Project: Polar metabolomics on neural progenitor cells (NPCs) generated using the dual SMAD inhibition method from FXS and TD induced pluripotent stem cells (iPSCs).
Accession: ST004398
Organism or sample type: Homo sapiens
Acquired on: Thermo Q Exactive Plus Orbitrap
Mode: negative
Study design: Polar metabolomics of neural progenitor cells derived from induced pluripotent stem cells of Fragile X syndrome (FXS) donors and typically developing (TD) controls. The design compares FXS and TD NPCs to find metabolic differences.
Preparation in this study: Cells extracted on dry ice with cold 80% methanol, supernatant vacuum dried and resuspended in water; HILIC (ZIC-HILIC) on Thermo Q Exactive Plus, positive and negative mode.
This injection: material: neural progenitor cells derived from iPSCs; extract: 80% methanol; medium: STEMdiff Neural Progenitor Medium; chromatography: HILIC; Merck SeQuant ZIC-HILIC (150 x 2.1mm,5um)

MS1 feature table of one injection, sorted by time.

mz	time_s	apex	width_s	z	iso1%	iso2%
219.052	124	2.3e5	8	-	-	-
267.111	124	1.8e5	4	-	-	-
296.090	124	1.7e5	4	-	-	-
262.085	124	1.7e5	9	-	-	-
306.111	124	1.7e5	18	-	-	-
645.451	124	3.2e5	17	-	-	-
115.014	125	1.0e6	14	-	-	-
76.987	125	7.8e5	13	-	-	-
94.040	125	6.6e5	188	-	-	-
79.029	125	6.6e5	14	-	-	-
149.035	125	6.4e5	112	-	-	-
141.029	125	5.0e5	50	-	-	-
141.066	125	4.3e5	97	-	-	-
129.029	125	3.1e5	14	-	-	-
167.045	125	2.6e5	11	-	-	-
236.078	125	2.3e5	14	-	-	-
84.021	125	2.0e5	6	-	-	-
616.472	126	3.2e5	21	1	35	-
847.591	127	6.2e5	23	1	40	-
763.562	127	5.5e5	18	1	43	-
327.182	127	3.8e5	10	-	-	-
253.145	127	3.6e5	8	1	9	-
149.071	127	3.4e5	77	-	-	-
142.061	127	2.4e5	7	-	-	-
97.051	127	1.9e5	6	-	-	-
110.036	127	1.4e5	6	-	-	-
254.031	127	1.4e5	7	-	-	-
228.125	127	1.2e5	4	-	-	-
154.025	128	2.9e5	21	-	-	-
329.191	128	2.6e5	8	-	-	-
429.250	128	1.6e5	13	1	24	-
165.040	130	1.0e6	14	-	-	-
139.061	130	4.2e5	84	-	-	-
141.020	130	3.7e5	13	-	-	-
478.294	130	3.0e5	13	1	25	-
80.024	130	2.0e5	6	-	-	-
96.019	130	1.6e5	6	-	-	-
240.108	130	1.6e5	6	-	-	-
272.116	130	1.2e5	16	-	-	-
674.486	130	1.5e5	28	-	-	-
177.091	132	4.5e5	7	-	-	-
556.326	133	1.4e5	10	1	28	-
178.081	134	1.8e5	6	-	-	-
213.113	135	5.2e5	7	-	-	-
211.097	135	3.5e5	11	-	-	-
171.030	135	2.8e5	10	-	-	-
160.087	135	2.4e5	21	-	-	-
145.059	135	2.2e5	7	-	-	-
175.098	135	2.0e5	10	-	-	-
156.030	135	1.7e5	6	-	-	-
243.089	135	1.3e5	7	-	-	-
199.115	137	2.9e5	8	-	-	-
167.107	137	2.7e5	7	-	-	-
122.043	137	1.9e5	8	-	-	-
145.014	137	1.8e5	6	-	-	-
242.176	137	3.8e5	7	1	26	-
720.898	138	2.1e5	6	-	-	-
168.040	139	4.5e5	44	-	-	-
135.970	139	2.3e5	10	-	-	-
80.024	139	2.0e5	38	-	-	-
94.037	139	1.9e5	37	-	-	-
101.034	139	1.7e5	13	-	-	-
211.082	139	1.5e5	10	-	-	-
185.111	139	1.4e5	11	-	-	-
100.998	141	1.1e6	7	-	-	-
129.091	141	5.8e5	13	-	-	-
220.084	141	4.5e5	4	-	-	-
190.081	141	2.8e5	14	-	-	-
163.050	141	2.8e5	18	-	-	-
125.054	141	2.6e5	6	-	-	-
131.009	141	2.5e5	6	-	-	-
96.019	141	2.5e5	6	-	-	-
77.013	141	2.4e5	7	-	-	-
108.027	141	2.4e5	16	-	-	-
143.081	141	2.2e5	6	-	-	-
167.045	141	2.0e5	7	-	-	-
109.051	141	2.0e5	6	-	-	-
247.084	141	1.5e5	4	-	-	-
124.047	141	1.4e5	10	-	-	-
144.043	141	1.3e5	6	-	-	-
171.138	144	2.1e5	7	-	-	-
73.028	144	1.7e5	14	-	-	-
603.263	145	4.6e5	4	1	33	-
285.126	145	4.1e5	6	1	16	-
115.075	147	9.6e5	10	-	-	-
112.984	147	8.4e5	11	-	-	-
149.060	147	3.0e5	6	-	-	-
157.086	147	2.6e5	6	-	-	-
319.116	147	2.3e5	7	-	-	-
401.108	147	1.3e5	9	-	-	-
273.128	147	1.3e5	4	1	31	-
236.093	147	8.4e5	4	1	19	-
606.234	147	2.1e5	6	-	-	-
333.111	147	2.0e5	7	1	29	43
415.068	147	2.0e5	6	-	-	-
556.234	147	1.4e5	6	-	-	-
202.108	148	8.7e5	6	-	-	-
213.963	148	7.0e5	10	-	-	-
106.036	148	4.4e5	4	-	-	-
106.048	148	4.2e5	26	-	-	-
195.052	148	2.9e5	57	-	-	-
214.092	148	2.5e5	16	-	-	-
238.109	148	2.3e5	26	-	-	-
227.093	148	2.2e5	24	-	-	-
217.109	148	2.1e5	24	-	-	-
178.025	148	1.9e5	9	-	-	-
224.068	148	1.7e5	10	-	-	-
279.111	148	1.6e5	27	-	-	-
313.130	148	1.4e5	7	-	-	-
314.101	148	1.3e5	11	-	-	-
182.046	149	7.4e5	16	-	-	-
172.070	149	5.3e5	57	-	-	-
124.014	149	4.6e5	33	-	-	-
192.077	149	3.8e5	19	-	-	-
215.057	149	3.0e5	73	-	-	-
171.030	149	2.8e5	16	-	-	-
199.081	149	2.8e5	14	-	-	-
175.098	149	2.4e5	13	-	-	-
133.014	149	2.2e5	6	-	-	-
93.019	149	2.0e5	16	-	-	-
144.043	149	1.8e5	7	-	-	-
165.030	149	1.8e5	17	-	-	-
229.109	149	1.5e5	7	-	-	-
146.046	151	5.0e5	36	-	-	-
213.078	151	4.8e5	86	-	-	-
194.056	151	4.3e5	133	-	-	-
242.068	151	3.2e5	14	-	-	-
207.052	151	3.0e5	30	-	-	-
188.046	151	3.0e5	17	-	-	-
209.067	151	2.9e5	33	-	-	-
134.058	151	2.9e5	14	-	-	-
245.079	151	2.8e5	17	-	-	-
219.052	151	2.7e5	17	-	-	-
156.031	151	2.7e5	9	-	-	-
145.015	151	2.4e5	33	-	-	-
198.041	151	2.4e5	27	-	-	-
203.068	151	2.4e5	10	-	-	-
120.032	151	2.2e5	27	-	-	-
290.116	151	2.0e5	33	-	-	-
188.065	151	1.7e5	9	-	-	-
258.111	151	1.6e5	10	-	-	-
225.078	151	1.5e5	17	-	-	-
300.122	151	1.4e5	33	-	-	-
193.036	151	1.4e5	6	-	-	-
297.111	151	1.4e5	44	-	-	-
222.063	151	1.4e5	4	-	-	-
287.126	151	1.3e5	46	-	-	-
93.027	152	3.1e5	86	-	-	-
124.039	152	2.2e5	23	-	-	-
169.061	152	2.0e5	10	-	-	-
148.087	152	1.7e5	9	-	-	-
132.029	154	4.3e5	40	-	-	-
129.029	154	2.8e5	23	-	-	-
112.998	154	2.2e5	7	-	-	-
143.081	154	1.6e5	6	-	-	-
169.097	157	3.6e5	44	-	-	-
134.006	157	2.6e5	14	-	-	-
357.062	157	2.4e5	16	-	-	-
163.050	157	2.4e5	19	-	-	-
170.996	157	2.4e5	26	-	-	-
157.086	157	1.5e5	6	-	-	-
181.072	158	2.6e5	38	-	-	-
171.138	158	1.9e5	10	-	-	-
130.050	158	1.8e5	10	-	-	-
230.068	159	6.2e5	17	1	5	-
240.089	159	5.0e5	38	-	-	-
227.068	159	5.0e5	17	-	-	-
266.116	159	4.6e5	17	1	7	-
246.100	159	3.9e5	24	-	-	-
231.100	159	3.8e5	14	-	-	-
258.100	159	3.4e5	24	-	-	-
238.085	159	3.3e5	25	-	-	-
215.105	159	3.2e5	48	-	-	-
190.081	159	3.1e5	38	-	-	-
238.073	159	3.0e5	3	-	-	-
233.068	159	2.5e5	7	-	-	-
285.111	159	2.4e5	74	-	-	-
294.111	159	2.4e5	46	-	-	-
203.068	159	2.3e5	10	-	-	-
284.127	159	2.2e5	31	-	-	-
312.122	159	2.0e5	19	-	-	-
298.106	159	2.0e5	23	-	-	-
102.055	159	2.0e5	9	-	-	-
234.063	159	2.0e5	19	-	-	-
236.069	159	2.0e5	4	-	-	-
279.101	159	1.9e5	38	1	14	-
305.127	159	1.9e5	26	-	-	-
270.100	159	1.8e5	7	-	-	-
335.138	159	1.8e5	7	-	-	-
173.057	159	1.8e5	10	-	-	-
261.111	159	1.7e5	9	-	-	-
266.080	159	1.7e5	10	-	-	-
310.106	159	1.7e5	21	-	-	-
292.132	159	1.6e5	103	-	-	-
242.080	159	1.5e5	4	-	-	-
284.090	159	1.5e5	16	-	-	-
319.143	159	1.5e5	4	-	-	-
299.126	159	1.4e5	31	-	-	-
301.106	159	1.4e5	6	-	-	-
268.132	159	1.4e5	19	-	-	-
